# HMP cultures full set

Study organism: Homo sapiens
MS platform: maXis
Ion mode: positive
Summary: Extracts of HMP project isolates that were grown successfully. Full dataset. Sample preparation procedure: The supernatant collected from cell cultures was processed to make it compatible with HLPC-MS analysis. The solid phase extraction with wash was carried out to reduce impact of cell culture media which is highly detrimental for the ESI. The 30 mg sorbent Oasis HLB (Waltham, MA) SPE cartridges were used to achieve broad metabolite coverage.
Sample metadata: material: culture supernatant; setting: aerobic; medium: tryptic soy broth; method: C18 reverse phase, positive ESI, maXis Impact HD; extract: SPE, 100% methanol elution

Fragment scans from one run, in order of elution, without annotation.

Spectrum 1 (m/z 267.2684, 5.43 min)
221.147 100
95.079 82
83.078 66
109.097 43
212.144 42
97.096 40
123.113 39
81.063 32
249.254 18
111.111 16
176.112 12
151.138 10
222.143 9
250.264 8

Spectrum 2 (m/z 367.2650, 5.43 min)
367.263 100
365.260 15
335.765 12
327.269 8
221.113 7
214.134 6
150.976 6
298.103 6
194.965 6
344.768 6
279.186 5
345.716 5
109.096 5
307.056 5

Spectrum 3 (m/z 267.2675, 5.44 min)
221.147 100
95.078 62
109.094 37
212.144 30
81.061 29
83.079 27
249.257 25
97.095 23
111.111 19
203.146 14
209.185 13
224.154 13
125.127 12
211.207 10

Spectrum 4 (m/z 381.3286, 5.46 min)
381.333 100
129.044 20
347.737 11
145.039 9
363.303 8
359.333 8
216.152 8
365.291 8
347.288 7
358.762 7
346.793 6
305.241 6
359.429 6
238.140 6

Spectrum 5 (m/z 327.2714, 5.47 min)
327.272 100
95.010 97
171.010 56
76.996 32
113.019 17
96.011 14
307.219 11
109.095 11
309.254 10
117.030 9
186.150 8
151.145 8
239.111 8
76.976 7

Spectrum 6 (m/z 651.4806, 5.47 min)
337.236 100
139.033 15
338.239 15
335.224 11
125.014 10
321.238 8
319.228 7
339.248 6
353.212 4
486.396 4
263.197 4
310.234 4
165.049 4
127.033 3

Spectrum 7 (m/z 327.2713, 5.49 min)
327.271 100
95.009 62
113.021 28
76.998 19
171.012 17
117.031 13
307.217 13
309.270 10
156.994 10
221.149 10
317.255 9
109.025 8
223.107 8
95.077 7

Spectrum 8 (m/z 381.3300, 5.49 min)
381.328 100
129.043 36
145.037 19
347.224 9
153.159 7
289.167 7
95.007 6
221.147 6
224.137 6
363.317 6
172.100 6
125.006 6
131.044 6
241.136 6

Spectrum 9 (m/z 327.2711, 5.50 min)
327.270 100
95.009 97
113.022 46
76.998 28
171.012 25
307.214 12
155.016 11
210.123 8
223.118 8
193.196 8
129.066 6
215.151 6
303.273 6
97.093 6

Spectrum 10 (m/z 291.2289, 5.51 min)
291.229 100
171.013 88
155.017 72
223.118 41
224.117 37
239.111 32
240.117 26
137.005 25
276.154 24
173.020 19
172.010 17
241.116 17
97.057 16
225.135 16

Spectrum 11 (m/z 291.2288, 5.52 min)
171.009 100
155.013 68
291.230 41
172.008 34
156.022 29
194.026 21
240.120 17
89.056 16
102.963 14
186.030 14
136.116 14
173.029 14
276.139 11
174.987 11

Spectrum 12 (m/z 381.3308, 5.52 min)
381.329 100
129.042 15
145.038 12
347.233 10
113.011 9
273.139 6
360.296 6
184.042 5
348.305 5
363.319 5
205.037 4
281.253 4
222.019 4
130.044 4

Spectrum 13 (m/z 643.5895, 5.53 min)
171.011 100
643.590 85
155.015 44
391.303 38
392.312 25
337.242 18
152.998 15
173.009 12
172.012 10
477.388 8
139.019 8
321.219 8
156.020 8
137.003 8

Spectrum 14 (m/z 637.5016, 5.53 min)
337.234 100
321.238 46
338.237 27
323.255 24
319.225 14
320.227 10
125.015 9
139.031 8
339.253 8
307.257 8
171.012 7
322.250 5
335.209 5
353.268 5

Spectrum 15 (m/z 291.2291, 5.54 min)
171.012 100
291.228 40
172.016 26
156.017 19
223.113 19
153.002 14
157.011 13
173.010 11
273.183 10
163.147 9
171.052 9
239.109 9
155.012 8
171.106 8

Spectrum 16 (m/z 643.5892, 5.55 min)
171.011 100
643.589 77
155.015 35
391.306 29
172.010 28
137.004 21
392.309 14
156.015 13
173.009 13
311.224 11
156.990 11
393.302 10
153.004 10
75.019 10

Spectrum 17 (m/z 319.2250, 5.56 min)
319.224 100
277.215 3
204.112 2
241.194 2
286.209 1
205.127 1
154.982 1
284.198 1
98.962 1
111.069 1
124.091 1
151.119 1
305.722 1
261.013 1

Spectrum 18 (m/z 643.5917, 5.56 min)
643.590 100
171.012 96
391.307 35
155.016 35
153.000 15
337.234 13
347.256 10
137.009 9
407.313 9
172.015 9
83.079 8
640.542 8
325.222 7
392.299 7

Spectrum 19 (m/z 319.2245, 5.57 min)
319.224 100
317.203 3
283.266 2
277.213 2
133.081 2
284.693 2
85.090 2
171.030 2
89.053 2
142.064 2
172.953 2
186.931 2
141.079 2
193.097 2

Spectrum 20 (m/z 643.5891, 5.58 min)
171.010 100
643.591 81
155.015 44
391.307 26
152.996 15
337.231 14
392.312 13
137.006 8
121.011 8
321.252 8
172.012 7
118.993 7
156.019 7
245.105 6

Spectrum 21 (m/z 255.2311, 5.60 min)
255.234 100
81.063 22
224.150 21
167.053 21
109.093 20
135.109 20
124.114 20
237.213 19
185.107 19
212.151 18
219.209 17
95.079 17
227.856 17
97.094 16

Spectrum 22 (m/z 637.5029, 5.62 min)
337.234 100
321.242 35
323.268 30
338.236 21
171.013 18
305.248 18
320.232 15
322.239 13
125.011 11
165.048 10
355.214 9
329.227 9
137.001 8
233.170 8

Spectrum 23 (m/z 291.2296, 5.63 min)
171.011 100
291.230 49
172.011 43
173.007 33
155.011 21
223.115 18
137.007 15
225.116 14
118.993 13
157.021 13
153.997 11
247.142 11
289.235 10
113.060 10

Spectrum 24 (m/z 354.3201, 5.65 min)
331.304 100
313.292 51
95.009 35
117.067 30
131.084 28
332.308 25
314.294 21
349.314 21
79.013 20
93.030 20
354.318 17
113.021 17
149.095 15
76.998 14

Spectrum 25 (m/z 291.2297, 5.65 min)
171.013 100
291.234 49
155.014 25
223.117 18
173.013 17
156.015 15
157.016 14
172.010 13
96.080 9
137.002 9
158.031 9
225.118 9
138.007 8
212.147 8

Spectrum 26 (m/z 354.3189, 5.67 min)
331.303 100
313.292 56
95.010 36
131.085 32
117.067 24
332.307 24
354.319 24
79.013 23
349.313 23
149.096 22
135.079 15
147.081 13
314.294 13
93.029 12

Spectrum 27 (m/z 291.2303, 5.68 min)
171.011 100
291.228 61
172.010 43
240.113 32
223.117 32
156.997 19
152.993 18
137.002 16
156.012 14
122.982 14
221.107 14
189.021 13
75.013 13
173.017 12

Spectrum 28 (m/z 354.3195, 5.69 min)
331.302 100
313.293 79
95.009 53
332.305 37
131.085 34
117.066 31
349.315 25
79.013 21
147.081 19
314.293 18
354.318 17
135.079 16
295.283 16
76.997 15

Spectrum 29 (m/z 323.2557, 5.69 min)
137.052 100
323.257 81
321.238 54
193.117 33
221.154 30
307.211 28
207.136 25
80.013 23
263.204 21
165.083 17
221.182 16
111.113 15
179.103 15
155.029 15

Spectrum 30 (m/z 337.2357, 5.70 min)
125.016 100
337.234 34
139.034 11
165.046 9
151.034 8
263.193 7
335.218 5
143.028 5
153.050 5
154.988 5
179.064 4
277.219 4
212.151 3
136.046 3

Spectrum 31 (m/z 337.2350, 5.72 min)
125.016 100
337.236 32
165.049 11
139.031 11
263.197 8
153.086 7
264.202 5
179.060 5
109.019 5
143.025 5
207.096 5
324.216 5
126.016 4
335.225 4

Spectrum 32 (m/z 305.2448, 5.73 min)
305.246 100
171.014 23
223.116 6
239.115 5
155.015 5
153.000 3
224.122 2
172.011 2
303.270 2
121.012 1
221.142 1
75.020 1
145.083 1
83.078 1

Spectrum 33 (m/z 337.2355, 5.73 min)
125.016 100
337.234 36
139.029 14
335.221 9
207.177 7
151.028 6
319.217 6
180.073 6
320.254 5
143.026 5
179.067 5
167.039 5
267.126 5
335.170 5

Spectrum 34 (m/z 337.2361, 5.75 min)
125.016 100
337.233 65
139.034 26
151.034 20
143.028 14
335.226 14
123.038 11
319.229 10
323.713 10
126.023 8
110.096 8
221.112 7
154.022 7
259.868 7

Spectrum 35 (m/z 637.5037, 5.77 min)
337.238 100
323.256 53
125.016 30
171.010 26
338.244 25
321.241 24
353.221 15
319.227 15
324.262 14
339.231 11
221.148 11
155.014 10
153.005 10
407.299 10

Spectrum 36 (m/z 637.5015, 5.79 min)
337.236 100
323.256 46
125.016 26
321.242 18
338.240 16
171.010 13
309.239 10
339.248 10
155.017 10
319.224 9
322.245 8
339.215 8
367.263 8
137.004 8

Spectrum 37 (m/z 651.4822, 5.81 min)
337.234 100
125.016 23
338.241 22
323.254 15
319.228 13
367.262 9
359.252 7
287.152 7
126.020 6
337.275 6
339.235 6
484.899 6
321.238 5
351.254 5

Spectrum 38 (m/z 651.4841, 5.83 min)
337.236 100
125.016 50
338.234 24
323.257 15
319.231 12
339.243 10
367.278 9
321.245 9
150.970 8
335.260 8
357.228 7
351.257 6
352.267 5
356.214 5

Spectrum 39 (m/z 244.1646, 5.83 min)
221.148 100
212.149 16
92.966 15
176.091 11
120.079 10
129.097 10
95.042 9
181.093 9
152.988 8
209.057 8
158.078 8
185.121 7
201.926 7

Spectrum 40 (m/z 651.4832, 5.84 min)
337.236 100
338.239 37
125.015 29
323.254 24
367.265 15
305.247 9
321.243 6
320.228 5
83.080 5
319.227 5
368.267 5
324.263 4
339.246 4
485.904 4

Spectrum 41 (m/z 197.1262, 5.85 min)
197.128 100
169.127 18
154.070 14
155.073 11
98.054 9
97.095 7
183.117 5
143.067 4
86.052 3
113.065 3
85.056 2

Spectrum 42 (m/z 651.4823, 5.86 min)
337.235 100
125.016 41
338.238 24
319.225 15
367.264 12
323.254 12
368.298 8
324.259 6
339.236 5
126.019 5
359.242 4
387.258 4
405.265 4
305.237 4

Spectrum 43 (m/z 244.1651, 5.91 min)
221.148 100
212.144 69
86.086 36
117.955 21
170.994 20
116.957 18
148.082 17
207.141 16
147.115 15
193.114 14
212.251 14
91.048 14
217.129 14
188.077 13

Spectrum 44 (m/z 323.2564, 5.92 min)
137.053 100
321.239 95
323.253 80
151.070 50
165.087 24
93.020 19
179.111 18
283.261 17
107.046 15
80.017 15
158.052 12
317.099 12
319.100 12
95.080 12

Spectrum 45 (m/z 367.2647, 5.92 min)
367.264 100
365.250 12
335.260 11
106.017 9
221.145 9
189.128 8
149.964 7
335.788 6
336.267 6
337.776 6
242.971 6
158.092 6
137.002 6
117.060 6

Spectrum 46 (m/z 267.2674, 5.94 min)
221.149 100
95.080 71
109.095 66
97.095 58
83.079 33
249.257 30
212.145 27
267.269 25
111.110 21
81.063 20
137.129 19
123.111 19
125.128 13
85.094 8

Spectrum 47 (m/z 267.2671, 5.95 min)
95.079 100
221.149 79
109.095 73
81.062 59
83.078 53
212.144 35
249.256 35
97.094 33
123.111 29
85.093 24
111.110 19
267.263 18
137.126 16
125.130 16

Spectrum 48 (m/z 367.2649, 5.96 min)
367.265 100
197.056 14
335.216 7
211.067 7
347.265 7
327.257 7
335.757 7
198.062 6
335.262 6
345.772 6
116.045 6
107.096 6
125.017 6
365.294 6

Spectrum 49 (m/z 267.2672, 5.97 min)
95.079 100
221.148 93
109.095 71
83.078 66
212.141 52
97.094 43
249.256 37
81.062 37
123.112 29
267.266 29
111.110 21
125.127 18
137.129 15
179.177 10

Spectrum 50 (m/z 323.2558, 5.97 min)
137.053 100
323.251 63
165.085 33
151.068 33
321.222 32
179.098 22
98.030 16
317.103 16
279.242 15
279.168 14
310.760 14
289.154 13
168.146 13
296.187 13

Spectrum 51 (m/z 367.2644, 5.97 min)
367.265 100
197.061 24
335.260 6
141.060 6
345.275 6
359.278 5
336.009 4
85.094 4
178.109 4
334.753 4
97.096 4
209.117 4
294.359 4
336.269 3

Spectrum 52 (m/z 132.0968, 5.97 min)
86.089 100
132.094 14
120.019 8
101.005 7
126.922 6
87.091 6
113.958 6
121.019 6
107.005 5
124.966 5
97.002 4
97.999 2

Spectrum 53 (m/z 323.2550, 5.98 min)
137.053 100
321.236 58
151.072 50
165.084 26
95.010 13
303.191 13
138.053 12
227.135 12
305.183 11
80.016 11
285.280 10
221.147 10
323.255 9
101.011 9

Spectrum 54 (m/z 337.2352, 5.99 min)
125.017 100
337.238 51
335.218 27
139.032 26
335.268 26
122.031 16
126.016 16
125.056 16
137.011 16
221.145 15
126.094 15
319.227 15
206.124 15
153.050 14

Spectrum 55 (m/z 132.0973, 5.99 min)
86.090 100
132.097 36
97.004 9
86.064 8
88.001 7
108.958 7
106.007 6
98.013 5
87.091 3

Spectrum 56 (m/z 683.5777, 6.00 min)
353.283 100
368.286 31
354.285 25
368.789 14
359.282 12
367.267 11
515.932 10
242.143 9
515.425 9
221.153 8
337.231 8
359.782 7
369.294 7
385.279 7

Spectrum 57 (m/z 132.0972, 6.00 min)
86.088 100
132.098 27
106.009 25
98.006 14
107.002 12
108.953 12
99.005 11
118.013 11
97.000 8
87.088 5

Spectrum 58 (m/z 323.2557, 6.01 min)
137.053 100
151.069 68
321.237 55
323.259 53
165.086 29
221.189 18
303.308 18
125.052 17
146.993 14
199.171 13
125.012 13
285.281 12
194.153 11
113.104 10

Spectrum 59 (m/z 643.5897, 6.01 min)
643.590 100
171.011 87
155.016 27
391.305 20
172.010 16
153.000 16
137.004 15
392.309 8
407.306 7
640.562 5
393.301 5
173.013 5
157.016 4
121.009 3

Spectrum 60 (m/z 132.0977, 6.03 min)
86.090 100
132.098 35
97.002 27
88.995 9
103.048 8
106.009 8
98.009 7
119.973 7
87.094 7
98.966 5
116.955 4
120.143 4
